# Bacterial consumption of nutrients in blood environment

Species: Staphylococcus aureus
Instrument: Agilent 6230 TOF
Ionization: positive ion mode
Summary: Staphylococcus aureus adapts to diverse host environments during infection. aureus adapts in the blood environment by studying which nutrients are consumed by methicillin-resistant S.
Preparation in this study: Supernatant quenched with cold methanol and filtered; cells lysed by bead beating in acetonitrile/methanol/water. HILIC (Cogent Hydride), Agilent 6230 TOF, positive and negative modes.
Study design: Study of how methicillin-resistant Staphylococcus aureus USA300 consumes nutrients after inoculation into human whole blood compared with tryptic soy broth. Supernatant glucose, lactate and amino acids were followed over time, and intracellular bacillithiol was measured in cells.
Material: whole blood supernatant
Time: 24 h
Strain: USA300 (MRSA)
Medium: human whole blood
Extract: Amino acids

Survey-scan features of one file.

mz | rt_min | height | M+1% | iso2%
481.359 | 1.04 | 6.0e4 | - | -
613.482 | 1.04 | 5.9e4 | - | -
503.340 | 1.04 | 5.6e4 | - | -
515.392 | 1.04 | 5.5e4 | - | -
562.427 | 1.04 | 5.3e4 | - | -
631.451 | 1.04 | 5.1e4 | 44 | -
545.406 | 1.04 | 4.7e4 | - | -
543.411 | 1.04 | 4.7e4 | - | -
551.441 | 1.04 | 4.4e4 | - | -
713.593 | 1.04 | 4.3e4 | - | -
329.247 | 1.04 | 4.2e4 | - | -
524.428 | 1.04 | 4.1e4 | - | -
619.493 | 1.06 | 4.6e5 | 39 | 12
635.471 | 1.06 | 9.9e4 | 40 | -
336.328 | 1.06 | 6.5e4 | 29 | -
599.480 | 1.06 | 4.7e4 | - | -
105.043 | 1.08 | 1.5e6 | 5 | -
122.059 | 1.08 | 1.4e6 | 7 | -
454.297 | 1.08 | 9.6e5 | 30 | 6
413.271 | 1.08 | 9.5e5 | - | -
803.545 | 1.08 | 8.4e5 | 53 | 16
64.016 | 1.08 | 8.3e5 | 2 | -
81.031 | 1.08 | 4.9e5 | 4 | -
471.313 | 1.08 | 4.7e5 | 30 | -
139.074 | 1.08 | 3.1e5 | 8 | -
429.246 | 1.08 | 3.0e5 | 31 | -
163.086 | 1.08 | 2.9e5 | 9 | -
414.268 | 1.08 | 2.8e5 | - | -
492.330 | 1.08 | 2.6e5 | - | -
79.990 | 1.08 | 2.0e5 | - | -
404.208 | 1.08 | 1.6e5 | 26 | -
326.309 | 1.08 | 1.5e5 | - | -
180.102 | 1.08 | 1.4e5 | - | -
97.005 | 1.08 | 1.3e5 | - | -
348.292 | 1.08 | 7.7e4 | - | -
743.455 | 1.08 | 7.3e4 | 52 | -
473.331 | 1.08 | 6.9e4 | - | -
138.034 | 1.08 | 6.6e4 | - | -
426.186 | 1.08 | 6.5e4 | - | -
775.435 | 1.08 | 6.2e4 | 46 | -
